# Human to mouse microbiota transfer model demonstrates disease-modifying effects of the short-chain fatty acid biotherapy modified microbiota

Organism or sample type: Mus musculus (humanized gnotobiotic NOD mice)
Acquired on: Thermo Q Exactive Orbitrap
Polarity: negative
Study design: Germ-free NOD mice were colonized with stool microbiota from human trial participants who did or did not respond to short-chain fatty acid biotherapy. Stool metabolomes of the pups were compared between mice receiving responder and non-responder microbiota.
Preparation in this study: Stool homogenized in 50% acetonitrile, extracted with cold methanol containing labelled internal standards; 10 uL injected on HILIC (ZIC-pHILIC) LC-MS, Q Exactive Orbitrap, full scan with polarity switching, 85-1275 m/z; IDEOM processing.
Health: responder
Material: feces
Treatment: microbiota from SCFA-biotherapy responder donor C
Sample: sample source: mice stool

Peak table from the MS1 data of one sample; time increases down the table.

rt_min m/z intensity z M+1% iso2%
5.98 405.0492 6.7e5 - - -
5.98 201.1243 6.1e5 - - -
5.98 231.0509 6.0e5 - - -
5.98 209.0455 5.9e5 - - -
5.98 297.0976 5.4e5 - - -
5.98 231.1347 5.3e5 - - -
5.98 218.0468 4.8e5 - - -
5.98 284.0773 4.8e5 - - -
5.98 351.1080 4.5e5 - - -
5.98 181.0505 4.3e5 - - -
5.98 366.1187 4.3e5 - - -
5.98 298.0930 4.2e5 - - -
5.98 275.0771 4.2e5 - - -
5.98 394.1137 4.1e5 - - -
5.98 332.1141 3.9e5 - - -
5.98 339.1072 3.7e5 - - -
5.98 257.1029 3.5e5 - - -
5.98 176.0353 3.5e5 - - -
5.98 207.0862 3.3e5 - - -
5.98 305.0669 3.3e5 - - -
5.98 611.2556 2.9e5 - - -
5.98 149.0606 2.8e5 - - -
5.98 140.0352 2.5e5 - - -
6.00 131.0712 2.1e6 - - -
6.00 203.1286 8.5e5 - - -
6.00 311.0771 8.0e5 - - -
6.00 243.0509 7.9e5 - - -
6.00 192.0665 7.6e5 - - -
6.00 269.1147 7.5e5 - - -
6.00 229.1555 6.8e5 - - -
6.00 423.1766 6.8e5 - - -
6.00 263.0706 6.5e5 - - -
6.00 299.0561 6.0e5 - - -
6.00 197.0454 5.8e5 - - -
6.00 225.0404 5.6e5 - - -
6.00 150.0195 5.5e5 - - -
6.00 481.3157 4.6e5 - - -
6.00 276.0541 4.6e5 - - -
6.00 164.0352 4.5e5 - - -
6.00 150.0558 4.5e5 - - -
6.00 151.0763 4.4e5 - - -
6.00 467.3367 4.3e5 - - -
6.00 312.1084 4.2e5 - - -
6.00 152.0352 3.7e5 - - -
6.00 279.1229 3.6e5 - - -
6.00 425.2879 3.5e5 - - -
6.00 127.0763 3.3e5 - - -
6.00 310.1290 3.2e5 - - -
6.00 435.1762 3.1e5 - - -
6.00 164.0715 3.1e5 - - -
6.00 279.0991 3.0e5 - - -
6.00 281.1021 2.8e5 - - -
6.00 203.0924 2.6e5 - - -
6.00 392.1345 2.5e5 - - -
6.01 323.0765 2.9e6 1 17 -
6.01 289.1107 2.6e6 - - -
6.01 343.2124 2.5e6 1 24 -
6.01 530.2788 1.5e6 1 30 -
6.01 224.0926 1.3e6 - - -
6.01 256.0647 1.2e6 - - -
6.01 281.1390 1.0e6 - - -
6.01 349.1396 9.9e5 - - -
6.01 242.1056 9.6e5 - - -
6.01 259.0823 9.2e5 - - -
6.01 389.1925 9.0e5 - - -
6.01 381.1914 8.9e5 - - -
6.01 285.0602 8.8e5 - - -
6.01 240.0874 8.1e5 - - -
6.01 353.1718 7.6e5 - - -
6.01 223.0612 7.5e5 - - -
6.01 235.0612 6.6e5 - - -
6.01 276.0875 6.6e5 - - -
6.01 637.3073 6.6e5 - - -
6.01 427.2328 6.0e5 - - -
6.01 341.0869 5.9e5 - - -
6.01 322.1292 5.8e5 - - -
6.01 395.0975 5.8e5 - - -
6.01 300.1084 5.5e5 - - -
6.01 222.0770 5.5e5 - - -
6.01 299.1274 5.2e5 - - -
6.01 298.1313 4.5e5 - - -
6.01 314.1244 4.3e5 - - -
6.01 248.0577 4.2e5 - - -
6.01 491.2614 3.9e5 - - -
6.01 297.1454 3.5e5 - - -
6.01 338.0883 3.4e5 - - -
6.01 361.1398 3.3e5 - - -
6.01 265.1197 3.2e5 - - -
6.01 137.0243 3.2e5 - - -
6.01 206.0822 3.0e5 - - -
6.01 155.0348 3.0e5 - - -
6.01 320.0775 2.9e5 - - -
6.01 363.2169 2.8e5 - - -
6.01 89.0243 2.8e5 - - -
6.01 273.0979 2.6e5 - - -
6.01 429.2617 2.5e5 - - -
6.01 233.0927 2.5e5 - - -
6.03 305.1251 2.6e6 2 37 -
6.03 250.1572 2.1e6 2 39 -
6.03 295.0818 1.9e6 - - -
6.03 237.0403 1.7e6 - - -
6.03 294.0976 1.4e6 - - -
6.03 254.1028 1.3e6 - - -
6.03 540.2554 1.3e6 1 31 -
6.03 250.0718 1.2e6 - - -
6.03 241.0716 1.1e6 - - -
6.03 208.0614 1.1e6 - - -
6.03 379.2120 1.1e6 - - -
6.03 196.0613 1.0e6 - - -
6.03 151.0398 9.7e5 - - -
6.03 424.2779 8.1e5 - - -
6.03 180.0664 7.4e5 - - -
6.03 283.0961 7.4e5 - - -
6.03 345.2277 7.1e5 - - -
6.03 235.1179 6.8e5 - - -
6.03 225.1133 6.3e5 - - -
6.03 139.0399 5.7e5 - - -
6.03 285.1124 5.6e5 - - -
6.03 189.0766 5.6e5 - - -
6.03 213.0404 5.4e5 - - -
6.03 352.1035 4.9e5 - - -
6.03 297.0611 4.5e5 - - -
6.03 380.0988 4.3e5 - - -
6.03 210.1260 4.1e5 - - -
6.03 326.1241 3.9e5 - - -
6.03 300.1928 3.9e5 - - -
6.03 141.0556 3.7e5 - - -
6.03 263.0230 3.6e5 - - -
6.03 317.1966 3.4e5 - - -
6.03 225.1607 3.2e5 - - -
6.03 199.1085 3.2e5 - - -
6.03 345.1669 3.2e5 - - -
6.03 213.0874 3.1e5 - - -
6.03 306.1240 3.0e5 - - -
6.03 152.0715 2.8e5 - - -
6.03 260.0924 2.8e5 - - -
6.03 167.0712 2.8e5 - - -
6.05 165.0555 2.5e6 - - -
6.05 253.0715 2.2e6 - - -
6.05 256.1182 1.4e6 - - -
6.05 199.0610 1.2e6 - - -
6.05 260.1137 9.2e5 - - -
6.05 252.0873 8.0e5 - - -
6.05 144.0453 7.8e5 - - -
6.05 137.0606 7.7e5 - - -
6.05 228.0874 7.2e5 - - -
6.05 255.0662 6.1e5 - - -
6.05 266.0667 4.5e5 - - -
6.05 308.0765 4.3e5 - - -
6.05 103.0399 3.9e5 - - -
6.05 184.0977 3.7e5 - - -
6.05 193.0167 3.4e5 - - -
6.05 315.0709 3.3e5 - - -
6.05 340.1031 3.1e5 - - -
6.05 364.1394 3.1e5 - - -
6.05 173.0818 3.0e5 - - -
6.05 219.1236 3.0e5 - - -
6.05 261.1346 3.0e5 - - -
6.05 123.0086 2.9e5 - - -
6.05 288.0544 2.8e5 - - -
6.05 229.1079 2.7e5 - - -
6.06 270.0700 1.9e6 - - -
6.06 247.1187 1.5e6 - - -
6.06 186.0769 8.7e5 - - -
6.06 217.1079 7.8e5 - - -
6.06 217.0718 7.3e5 - - -
6.06 214.0718 7.0e5 - - -
6.06 211.0611 6.7e5 - - -
6.06 221.0456 6.4e5 - - -
6.06 305.1066 5.2e5 - - -
6.06 191.0562 3.9e5 - - -
6.06 382.2309 3.7e5 - - -
6.06 258.0981 3.2e5 - - -
6.06 239.0921 3.2e5 - - -
6.08 267.0296 2.1e6 - - -
6.08 158.0820 9.6e5 - - -
6.08 203.0560 8.4e5 - - -
6.08 213.0767 7.1e5 - - -
6.08 230.1030 4.8e5 - - -
6.08 247.0824 4.3e5 - - -
6.08 313.0921 4.2e5 - - -
6.08 153.0192 4.0e5 - - -
6.08 114.0558 3.2e5 - - -
6.08 153.0556 3.1e5 - - -
6.08 335.1252 3.0e5 - - -
6.08 245.1754 2.9e5 - - -
6.08 293.1149 2.7e5 - - -
6.08 257.1389 2.6e5 - - -
6.09 121.0293 1.9e6 - - -
6.09 245.0667 9.5e5 - - -
6.09 310.0923 9.0e5 - - -
6.09 255.0875 6.5e5 - - -
6.09 224.0562 4.7e5 - - -
6.09 301.0921 3.2e5 - - -
6.09 278.0672 3.2e5 - - -
6.09 230.0664 2.7e5 - - -
6.09 171.0297 2.5e5 - - -
6.11 253.0504 2.6e6 - - -
6.11 307.0714 9.1e5 - - -
6.11 287.0230 3.8e5 - - -
